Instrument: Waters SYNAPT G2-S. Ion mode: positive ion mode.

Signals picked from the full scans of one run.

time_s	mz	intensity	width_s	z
771	206.099	2.8e2	15	-
771	100.503	2.7e2	29	-
771	180.108	2.3e2	20	-
771	151.082	2.0e2	19	-
773	747.577	4.5e2	13	-
773	147.073	3.6e2	47	-
773	145.949	3.5e2	72	-
773	233.075	3.1e2	27	-
773	91.498	2.8e2	15	-
773	191.111	2.3e2	17	-
775	136.068	4.6e2	76	-
775	203.101	4.1e2	25	-
775	69.986	4.0e2	47	-
775	469.366	3.7e2	19	-
775	220.154	3.5e2	36	-
775	227.102	2.5e2	47	-
775	717.534	2.2e2	25	-
777	606.986	4.2e2	42	-
777	257.226	4.0e2	11	-
777	137.088	3.5e2	23	-
777	610.205	3.3e2	27	-
777	752.615	3.2e2	29	-
777	599.461	3.1e2	10	-
777	96.049	2.5e2	19	-
779	285.242	4.4e2	15	-
779	719.546	4.2e2	19	-
779	113.084	3.9e2	27	-
779	824.352	3.8e2	39	-
779	101.958	3.7e2	94	-
779	158.091	3.5e2	15	-
779	72.074	2.8e2	40	-
781	313.276	4.2e2	23	-
781	79.990	4.1e2	15	-
781	283.078	3.8e2	63	-
781	142.981	3.8e2	59	-
781	469.341	2.7e2	17	-
781	526.444	2.6e2	13	-
784	550.642	4.3e2	45	-
784	584.491	4.1e2	27	-
786	606.996	4.4e2	27	-
786	176.100	4.3e2	40	-
786	241.884	3.9e2	25	-
786	133.080	3.6e2	46	-
786	693.561	3.2e2	29	-
786	143.975	3.2e2	25	-
786	510.906	3.1e2	15	-
786	1020.829	2.7e2	21	-
788	249.183	4.5e2	44	-
788	91.498	3.8e2	25	-
788	166.105	3.7e2	13	-
788	419.327	3.6e2	19	-
788	195.157	3.4e2	34	-
788	168.108	3.4e2	42	-
788	576.125	3.3e2	15	-
788	222.169	2.4e2	19	-
790	747.589	4.7e2	13	-
790	327.205	4.3e2	13	-
790	174.144	4.1e2	107	-
790	126.060	3.9e2	82	-
790	169.103	3.7e2	21	-
790	745.620	3.7e2	10	-
790	393.303	3.6e2	32	-
790	717.590	3.6e2	33	-
790	457.303	3.2e2	15	-
792	112.089	4.5e2	19	-
792	178.130	4.0e2	36	-
792	282.280	3.9e2	54	-
792	245.148	3.7e2	21	-
792	746.563	2.9e2	11	-
792	482.378	2.4e2	15	-
794	123.069	4.7e2	25	-
794	247.165	4.2e2	71	-
794	164.077	3.6e2	27	-
794	377.332	3.6e2	21	-
798	250.176	4.7e2	92	-
798	505.332	4.4e2	30	-
798	656.561	4.0e2	54	-
798	110.076	3.1e2	31	-
798	690.560	2.5e2	15	-
798	208.117	2.5e2	17	-
800	164.097	3.9e2	46	-
800	703.581	3.6e2	27	-
800	661.522	2.9e2	25	-
800	523.208	2.7e2	17	-
800	162.084	2.4e2	17	-
802	701.437	4.5e2	40	-
802	133.070	3.1e2	25	-
802	350.258	2.8e2	13	-
804	425.334	4.4e2	48	-
804	679.421	3.6e2	25	-
804	123.049	3.0e2	21	-
804	203.123	2.4e2	17	-
806	685.494	3.4e2	19	-
809	228.122	4.1e2	19	-
809	239.102	3.8e2	36	-
809	205.141	3.5e2	29	-
809	402.367	2.4e2	17	-
809	841.328	2.3e2	25	-
809	79.989	2.0e2	21	-
811	220.152	4.5e2	77	-
811	355.076	4.4e2	11	-
811	399.256	3.5e2	25	-
811	469.345	3.3e2	19	-
811	236.162	3.3e2	11	-
811	199.146	3.2e2	21	-
811	373.191	2.9e2	32	-
811	824.357	2.4e2	25	-
813	335.129	4.2e2	77	-
813	150.082	4.1e2	57	-
813	577.222	3.7e2	8	-
813	105.027	3.4e2	27	-
813	199.177	3.3e2	19	-
813	350.261	2.4e2	11	-
813	261.130	2.4e2	27	-
815	154.092	4.5e2	109	-
815	658.493	4.3e2	23	-
815	387.144	3.8e2	13	-
815	579.555	3.0e2	19	-
815	607.497	2.9e2	28	-
815	485.315	2.8e2	27	-
815	427.285	2.3e2	8	-
817	221.148	4.3e2	68	-
817	538.179	4.2e2	27	-
817	295.203	4.1e2	17	-
817	397.275	3.0e2	21	-
817	700.585	2.8e2	17	-
817	736.554	2.3e2	17	-
819	251.045	3.6e2	13	-
819	606.489	3.6e2	17	-
819	197.124	3.5e2	61	-
819	275.163	3.5e2	29	-
819	785.303	2.5e2	17	-
823	123.069	4.7e2	32	-
823	761.608	4.7e2	50	-
823	135.086	4.0e2	35	-
823	789.631	3.5e2	13	-
824	355.289	4.8e2	15	-
824	751.599	4.7e2	32	-
824	114.085	4.5e2	38	-
824	139.081	4.5e2	78	-
824	702.534	3.6e2	11	-
824	150.061	3.4e2	23	-
824	149.089	3.2e2	29	-
824	600.467	3.2e2	76	-
826	467.385	4.4e2	21	-
826	467.285	4.3e2	15	-
826	702.524	3.9e2	36	-
826	663.453	3.6e2	15	-
826	731.611	3.4e2	42	-
826	257.149	3.1e2	45	-
826	143.975	3.1e2	23	-
826	164.096	2.9e2	35	-
828	354.289	4.8e2	85	-
828	164.077	4.5e2	53	-
828	166.104	4.4e2	29	-
830	166.129	4.7e2	115	-
830	677.459	4.5e2	9	-
830	548.946	4.5e2	15	-
830	788.631	4.3e2	21	-
830	402.366	3.8e2	21	-
830	365.140	3.5e2	21	-
830	676.545	3.5e2	51	-
830	108.062	3.3e2	49	-
830	684.602	3.3e2	35	-
830	213.109	3.2e2	17	-
830	179.106	2.7e2	19	-
832	121.057	4.6e2	57	-
832	484.266	4.5e2	50	-
832	367.266	3.6e2	23	-
832	460.201	3.5e2	13	-
832	123.049	3.2e2	19	-
836	113.101	4.8e2	98	-
836	191.089	4.8e2	50	-
836	613.080	4.6e2	29	-
836	229.142	4.1e2	25	-
836	752.616	3.7e2	52	-
836	147.074	3.7e2	45	-
836	93.038	3.6e2	104	-
836	707.523	3.3e2	29	-
836	384.272	3.2e2	13	-
836	685.605	2.5e2	21	-
838	135.073	4.5e2	66	-
838	174.073	4.3e2	85	-
838	765.521	3.3e2	25	-
838	678.510	2.9e2	21	-
838	889.789	2.7e2	17	-
840	607.381	4.2e2	15	-
840	139.117	3.9e2	39	-
840	162.072	3.7e2	73	-
840	327.205	3.5e2	11	-
842	427.288	4.7e2	39	-
842	271.094	4.5e2	23	-
842	81.038	4.5e2	86	-
842	373.193	4.2e2	8	-
842	591.236	4.0e2	65	-
842	677.512	3.9e2	17	-
842	455.349	3.6e2	15	-
842	719.574	3.3e2	17	-
842	649.465	3.3e2	19	-
842	702.531	2.7e2	22	-
